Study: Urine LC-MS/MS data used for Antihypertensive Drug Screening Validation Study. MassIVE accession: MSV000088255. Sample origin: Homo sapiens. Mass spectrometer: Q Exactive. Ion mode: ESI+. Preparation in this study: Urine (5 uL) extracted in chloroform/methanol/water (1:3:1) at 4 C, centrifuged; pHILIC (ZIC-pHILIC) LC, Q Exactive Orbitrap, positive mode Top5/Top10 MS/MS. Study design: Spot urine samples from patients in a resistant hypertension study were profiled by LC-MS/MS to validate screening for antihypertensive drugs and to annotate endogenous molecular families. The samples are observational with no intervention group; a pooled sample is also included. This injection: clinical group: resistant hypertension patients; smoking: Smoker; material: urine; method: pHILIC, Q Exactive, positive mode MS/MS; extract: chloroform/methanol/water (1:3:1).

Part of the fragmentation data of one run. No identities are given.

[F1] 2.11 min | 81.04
* 53.9978:34
* 54.0343:100

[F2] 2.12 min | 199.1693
* 53.0026:8
* 55.0548:14
* 57.0700:2
* 69.0700:100
* 71.0492:2
* 83.0858:3
* 111.1174:58
* 158.1549:8

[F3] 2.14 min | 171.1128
* 55.0543:6
* 57.0575:10
* 72.0446:18
* 83.0858:3
* 84.0809:9
* 89.0709:12
* 108.0804:7
* 125.1077:100
* 142.0865:3
* 171.1135:84

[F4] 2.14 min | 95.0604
* 53.9978:100
* 54.0343:81
* 67.0289:2
* 68.0496:2
* 95.0601:28

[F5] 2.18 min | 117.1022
* 59.0493:8
* 72.0445:31
* 72.0810:6
* 74.0963:100
* 100.0755:61
* 103.9383:6
* 111.1164:9
* 114.0668:27
* 114.0911:9
* 117.1027:16

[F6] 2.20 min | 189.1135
* 62.9819:9
* 64.9274:5
* 66.0340:49
* 104.8459:4
* 107.0603:100
* 123.9649:6
* 132.1300:4
* 148.0870:42
* 189.1126:82

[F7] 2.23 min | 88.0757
* 70.0650:38
* 71.0605:11
* 88.0753:100

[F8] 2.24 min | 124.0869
* 73.9255:2
* 83.0599:12
* 119.8920:2
* 124.0868:100

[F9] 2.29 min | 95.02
* 53.9978:100
* 54.0343:73
* 67.0294:2
* 68.0496:2

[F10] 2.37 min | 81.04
* 53.9978:39
* 54.0343:100

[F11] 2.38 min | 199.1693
* 53.0023:8
* 55.0545:16
* 57.0700:2
* 69.0700:100
* 74.0964:3
* 83.0858:3
* 111.1165:70
* 158.1550:12

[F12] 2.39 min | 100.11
* 55.0547:100
* 58.0290:21
* 83.0859:85
* 86.0158:15
* 100.1116:19

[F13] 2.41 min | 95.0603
* 53.9978:100
* 54.0344:71
* 68.0497:3
* 95.0604:26

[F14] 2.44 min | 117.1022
* 59.0494:7
* 72.0446:62
* 74.0965:100
* 92.9892:7
* 100.0754:38
* 117.1027:21

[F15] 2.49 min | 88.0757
* 53.8985:2
* 70.0650:36
* 71.0606:17
* 84.0108:2
* 88.0754:100

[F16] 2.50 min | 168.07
* 58.0655:19
* 89.0596:16
* 95.0601:17
* 123.0108:20
* 151.0960:8
* 168.0677:100

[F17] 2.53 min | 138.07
* 54.0108:14
* 94.0649:86
* 96.9579:19
* 103.1290:17
* 110.0608:100

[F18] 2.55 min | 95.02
* 53.9977:100
* 54.0343:85
* 67.0289:2
* 68.0496:4

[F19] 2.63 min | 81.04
* 53.9977:44
* 54.0342:100

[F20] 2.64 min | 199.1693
* 53.0026:12
* 55.0547:18
* 57.0700:2
* 69.0700:100
* 74.0964:3
* 111.1164:72
* 158.1549:9
* 199.1687:2

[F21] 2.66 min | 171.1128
* 55.0542:6
* 57.0573:8
* 72.0446:21
* 83.0851:4
* 84.0802:9
* 89.0707:10
* 108.0804:8
* 112.0757:3
* 125.1077:100
* 171.1134:76

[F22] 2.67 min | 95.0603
* 53.9978:100
* 54.0343:74
* 95.0601:26

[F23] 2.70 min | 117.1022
* 52.9419:7
* 59.0494:6
* 72.0446:68
* 74.0965:100
* 83.0104:6
* 100.0752:58
* 117.1027:30

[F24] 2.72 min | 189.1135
* 62.9819:23
* 64.9274:20
* 66.0340:44
* 107.0604:100
* 123.9649:4
* 126.9121:3
* 148.0865:37
* 189.1128:84

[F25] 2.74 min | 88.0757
* 53.0389:1
* 70.0650:35
* 71.0605:10
* 80.0953:1
* 88.0753:100

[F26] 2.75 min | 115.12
* 55.0547:14
* 72.0805:74
* 74.0965:100
* 115.1233:12

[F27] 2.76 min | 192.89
* 59.0495:100
* 98.9839:3
* 110.0597:4
* 111.1175:4
* 117.0907:4
* 121.9656:46
* 123.9650:21
* 128.9543:5
* 144.9828:26
* 146.9805:16

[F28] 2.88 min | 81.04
* 53.9977:35
* 54.0342:100

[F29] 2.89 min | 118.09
* 53.9585:10
* 58.0655:100
* 59.0730:59

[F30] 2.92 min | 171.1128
* 55.0543:8
* 57.0574:11
* 69.0699:3
* 72.0447:23
* 83.0851:4
* 84.0810:9
* 89.0707:11
* 108.0805:11
* 125.1078:100
* 171.1135:83

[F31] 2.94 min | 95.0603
* 53.9978:100
* 54.0343:95
* 67.0294:3
* 95.0602:25

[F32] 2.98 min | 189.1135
* 62.9672:3
* 62.9819:18
* 64.9274:9
* 66.0341:51
* 77.9293:4
* 106.9051:4
* 107.0606:100
* 112.8700:4
* 148.0872:49
* 189.1130:69

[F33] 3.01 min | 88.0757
* 70.0650:34
* 71.0606:12
* 82.0075:2
* 88.0753:100

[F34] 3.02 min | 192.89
* 59.0495:100
* 98.9839:4
* 114.0657:6
* 117.0906:4
* 121.9666:49
* 123.9643:25
* 144.9829:23
* 146.9804:14
* 152.0712:9
* 171.1135:4

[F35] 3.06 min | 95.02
* 53.9977:100
* 54.0343:77

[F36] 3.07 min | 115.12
* 54.9622:5
* 55.0543:34
* 72.0806:82
* 74.0964:100
* 115.1233:25

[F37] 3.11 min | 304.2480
* 53.0027:6
* 55.0547:10
* 69.0700:74
* 83.0851:3
* 91.0544:3
* 111.1164:100
* 199.1682:12

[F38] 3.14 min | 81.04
* 53.9978:43
* 54.0343:100

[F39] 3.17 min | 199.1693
* 53.0027:8
* 55.0544:12
* 69.0700:100
* 83.0858:3
* 111.1165:80
* 158.1531:9

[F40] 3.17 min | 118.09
* 58.0655:100
* 59.0730:31
* 65.0262:14
* 110.9744:16

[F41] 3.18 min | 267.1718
* 98.9839:100
* 121.9666:13
* 144.9830:6
* 199.1693:7
* 207.1593:5
* 210.8995:15
* 212.0953:8
* 212.8980:14
* 233.9145:11
* 235.9121:11

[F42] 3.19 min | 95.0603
* 53.9978:100
* 54.0343:80
* 67.0294:2
* 95.0601:23

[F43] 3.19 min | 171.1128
* 55.0543:6
* 57.0573:7
* 69.0699:2
* 72.0445:20
* 84.0802:7
* 89.0707:10
* 108.0804:7
* 112.0757:3
* 125.1077:100
* 171.1134:79

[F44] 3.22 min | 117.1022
* 72.0446:63
* 74.0965:100
* 97.0729:7
* 100.0752:57
* 109.8705:6
* 117.1026:11

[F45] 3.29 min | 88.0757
* 70.0655:40
* 71.0606:13
* 88.0761:100

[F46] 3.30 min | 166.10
* 83.0600:13
* 124.0868:100
* 149.0714:2
* 166.0975:15

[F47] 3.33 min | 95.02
* 53.9977:100
* 54.0343:82
* 67.0289:3

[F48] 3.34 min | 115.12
* 53.0089:5
* 55.0543:22
* 72.0811:52
* 74.0964:100
* 115.1234:9

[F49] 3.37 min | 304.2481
* 53.0023:6
* 55.0545:11
* 69.0701:80
* 83.0851:2
* 111.1165:100
* 199.1689:14

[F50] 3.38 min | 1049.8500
* 89.0053:32
* 91.0015:12
* 115.0214:15
* 143.0162:100
* 144.0194:21
* 145.0126:37
* 161.0270:8
* 329.2126:17
* 330.2183:9
* 331.2168:7

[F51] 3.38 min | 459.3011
* 53.0389:5
* 57.0700:12
* 91.9476:8
* 95.0495:30
* 175.0901:7
* 235.0522:30
* 265.2761:8
* 291.1145:28
* 347.1785:100
* 357.9271:8

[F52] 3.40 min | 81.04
* 53.9979:36
* 54.0344:100
* 77.9900:2

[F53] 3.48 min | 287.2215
* 53.0027:7
* 53.0389:4
* 55.0547:11
* 69.0700:92
* 111.1164:100
* 123.9924:5
* 202.8555:5

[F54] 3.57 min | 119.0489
* 65.0387:37
* 91.0544:100
* 109.9033:6
* 119.0490:44

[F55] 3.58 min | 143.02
* 59.0605:4
* 72.0804:4
* 88.0166:3
* 88.0228:3
* 100.1115:4
* 101.0714:13
* 103.0536:6
* 115.0542:4
* 127.0533:3
* 128.0616:100

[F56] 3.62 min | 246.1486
* 53.0389:2
* 94.0648:28
* 111.0441:100
* 146.0602:17
* 158.0965:3
* 186.0904:16
* 204.1022:15
* 246.1489:15

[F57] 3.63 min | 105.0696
* 53.0389:13
* 79.0546:29
* 95.9622:4
* 103.0546:23
* 105.0702:100

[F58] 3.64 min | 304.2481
* 53.0024:5
* 55.0544:10
* 69.0700:68
* 83.0858:3
* 91.0543:2
* 111.1164:100
* 199.1687:12

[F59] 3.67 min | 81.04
* 50.9875:2
* 53.9978:38
* 54.0343:100

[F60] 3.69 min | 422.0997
* 167.0723:17
* 230.0374:41
* 258.0309:72
* 267.1214:16
* 286.0279:67
* 318.0548:31
* 387.1783:100
* 388.1845:23
* 404.2095:23
* 422.1023:18

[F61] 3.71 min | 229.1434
* 55.0548:16
* 67.0544:7
* 70.0655:5
* 83.0493:100
* 85.0650:5
* 95.0855:7
* 113.0602:12
* 141.0909:12
* 151.0748:8
* 229.1401:7

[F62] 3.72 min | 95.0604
* 53.9978:100
* 54.0343:75
* 67.0544:3
* 95.0601:13

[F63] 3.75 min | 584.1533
* 139.0547:13
* 152.0624:7
* 166.0658:10
* 167.0722:16
* 230.0371:41
* 258.0309:100
* 286.0280:63
* 318.0552:41
* 346.0841:29
* 408.1231:69

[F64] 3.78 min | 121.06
* 53.0389:35
* 80.0498:22
* 91.0545:62
* 93.0699:100

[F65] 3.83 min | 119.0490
* 65.0387:27
* 67.0544:5
* 91.0542:100
* 96.0050:3
* 119.0497:37

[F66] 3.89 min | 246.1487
* 67.0544:3
* 83.0492:3
* 94.0649:34
* 111.0441:100
* 146.0598:24
* 158.0965:4
* 171.1008:3
* 186.0909:19
* 204.1027:16
* 246.1479:18

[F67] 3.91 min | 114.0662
* 69.0335:2
* 86.0598:14
* 86.0710:11
* 104.0813:3
* 114.0658:100

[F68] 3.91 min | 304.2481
* 53.0023:5
* 55.0544:13
* 69.0701:78
* 81.0696:4
* 111.1165:100
* 199.1687:14

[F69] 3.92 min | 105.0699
* 53.0389:10
* 59.8972:6
* 79.0545:40
* 103.0546:20
* 105.0701:100

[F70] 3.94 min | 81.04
* 53.9978:38
* 54.0343:100

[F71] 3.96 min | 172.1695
* 53.0023:1
* 57.0702:10
* 60.0445:18
* 74.0964:1
* 79.1052:1
* 116.1069:24
* 130.1589:14
* 137.0457:1
* 172.1694:100

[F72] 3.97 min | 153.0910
* 53.0389:6
* 55.0547:8
* 65.0392:5
* 81.0703:5
* 91.0544:9
* 93.0701:30
* 95.0487:21
* 110.0598:7
* 111.0809:100
* 153.0903:9

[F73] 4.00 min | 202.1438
* 55.0546:9
* 102.0909:4
* 114.1279:100
* 156.1385:14
* 160.1331:19

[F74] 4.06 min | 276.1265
* 58.9951:25
* 71.0492:18
* 76.0217:43
* 84.0444:18
* 91.0539:22
* 113.0965:48
* 118.0324:19
* 122.0266:100
* 164.0372:59
* 230.1170:19

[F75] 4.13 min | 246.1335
* 55.0182:21
* 72.0811:23
* 73.0282:32
* 94.0649:22
* 101.0232:100
* 111.0445:28
* 129.0543:53
* 142.1235:19
* 154.0868:31
* 200.0902:26

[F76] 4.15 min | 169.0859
* 69.0336:43
* 81.0697:20
* 85.0650:15
* 99.0802:15
* 109.0646:57
* 111.0442:100
* 123.0806:50
* 127.0750:65
* 151.0747:20
* 169.0852:77

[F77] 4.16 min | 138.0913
* 80.0498:3
* 84.0210:1
* 94.0646:14
* 95.0732:7
* 109.0515:5
* 110.0597:2
* 123.0675:29
* 138.0909:100

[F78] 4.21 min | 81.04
* 53.9978:42
* 54.0343:100

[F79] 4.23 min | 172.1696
* 53.0026:2
* 57.0702:10
* 60.0445:19
* 62.9293:3
* 67.0544:2
* 74.0964:2
* 107.9506:3
* 116.1068:20
* 130.1587:17
* 172.1693:100

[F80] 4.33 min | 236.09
* 62.9294:25
* 64.9275:25
* 79.0540:3
* 91.0544:4
* 118.0411:5
* 133.0641:10
* 161.0599:22
* 171.8694:6
* 189.8799:100
* 212.8979:57

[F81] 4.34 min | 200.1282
* 55.0547:34
* 69.0700:32
* 95.0855:46
* 97.1011:16
* 112.1118:100
* 154.1227:25
* 158.1167:37
* 159.1576:21
* 165.0910:39
* 200.1292:18

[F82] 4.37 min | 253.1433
* 69.0700:63
* 79.0545:23
* 81.0695:28
* 91.0543:27
* 109.0643:22
* 135.0809:32
* 137.0592:30
* 175.1118:25
* 189.1273:24
* 235.1329:100

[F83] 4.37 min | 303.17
* 86.0961:25
* 102.0548:44
* 120.0802:27
* 121.0887:26
* 123.0806:65
* 124.0762:29
* 144.0651:20
* 164.0376:17
* 180.1018:100
* 303.1691:31

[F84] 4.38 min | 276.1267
* 56.0499:21
* 58.9953:22
* 67.0544:37
* 76.0213:34
* 84.0444:27
* 95.0856:100
* 122.0268:83
* 130.0503:41
* 162.0217:43
* 164.0373:49

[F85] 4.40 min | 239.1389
* 67.0544:5
* 80.0491:9
* 84.0810:17
* 91.0545:3
* 106.0650:4
* 119.0729:4
* 134.0963:100
* 193.1353:6
* 197.1289:24
* 239.1374:15

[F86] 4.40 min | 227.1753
* 55.0543:9
* 69.0701:44
* 79.0538:9
* 86.0961:60
* 96.0808:11
* 97.0394:10
* 153.1027:9
* 181.1705:37
* 209.1651:82
* 227.1755:100

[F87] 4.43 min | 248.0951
* 58.9952:29
* 76.0218:49
* 84.0445:13
* 85.0650:34
* 117.0365:33
* 118.0323:15
* 122.0267:100
* 130.0501:12
* 146.0273:10
* 164.0374:52

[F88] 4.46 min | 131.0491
* 51.0235:2
* 53.0389:16
* 62.9293:8
* 77.0384:3
* 95.0495:5
* 102.0469:2
* 103.0545:100
* 107.9507:7
* 121.9667:2
* 131.0489:28

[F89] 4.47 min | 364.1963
* 83.0493:30
* 85.0285:40
* 91.0544:44
* 93.0700:63
* 95.0855:49
* 107.0856:81
* 135.1168:100
* 141.0177:37
* 153.1277:59
* 201.1026:33

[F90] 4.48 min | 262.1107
* 58.9953:33
* 76.0213:41
* 84.0445:37
* 91.0545:24
* 99.0803:65
* 122.0268:100
* 130.0503:42
* 164.0375:57
* 174.0945:21
* 202.1065:47

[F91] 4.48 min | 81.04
* 53.9977:35
* 54.0343:100
* 79.0545:3

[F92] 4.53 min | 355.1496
* 80.0494:10
* 92.0499:24
* 93.0575:14
* 98.0602:15
* 106.0652:36
* 120.0805:28
* 148.0752:51
* 179.1181:100
* 221.1288:16
* 355.1496:54

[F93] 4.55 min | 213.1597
* 55.0181:9
* 55.0545:28
* 69.0701:26
* 72.0806:72
* 96.0810:10
* 97.0650:15
* 130.0504:8
* 167.1543:36
* 195.1494:69
* 213.1605:100

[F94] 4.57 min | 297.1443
* 80.0498:19
* 82.0653:21
* 84.0810:56
* 134.0962:100
* 146.0970:19
* 150.0913:23
* 175.1228:20
* 192.1026:57
* 239.1374:28
* 255.1343:29

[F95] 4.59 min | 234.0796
* 58.9952:23
* 71.0493:25
* 76.0219:49
* 103.0208:66
* 118.0322:18
* 122.0267:100
* 146.0265:12
* 164.0373:53
* 187.8828:32
* 210.8996:18

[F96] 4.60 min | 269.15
* 84.0446:68
* 84.0811:96
* 95.0496:91
* 106.0652:100
* 123.0446:30
* 130.0503:46
* 138.0371:34
* 140.0527:37
* 164.1076:29
* 223.1443:27

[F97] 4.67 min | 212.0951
* 58.0653:15
* 59.0496:3
* 72.0807:13
* 88.0755:4
* 90.0915:9
* 123.0110:12
* 141.0215:2
* 168.0682:4
* 195.1246:2
* 212.0961:100

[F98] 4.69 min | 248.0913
* 56.0499:11
* 65.0388:6
* 67.0545:7
* 84.0445:100
* 91.0544:68
* 102.0548:14
* 122.0268:7
* 130.0502:89
* 162.0217:11
* 164.0375:5

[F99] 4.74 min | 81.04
* 53.9978:34
* 54.0343:100
* 78.0881:2

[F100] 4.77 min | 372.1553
* 58.0655:5
* 80.0497:43
* 86.0596:3
* 95.0600:5
* 118.0653:3
* 134.0593:13
* 149.0713:3
* 163.0869:7
* 193.0965:100
* 196.1457:3
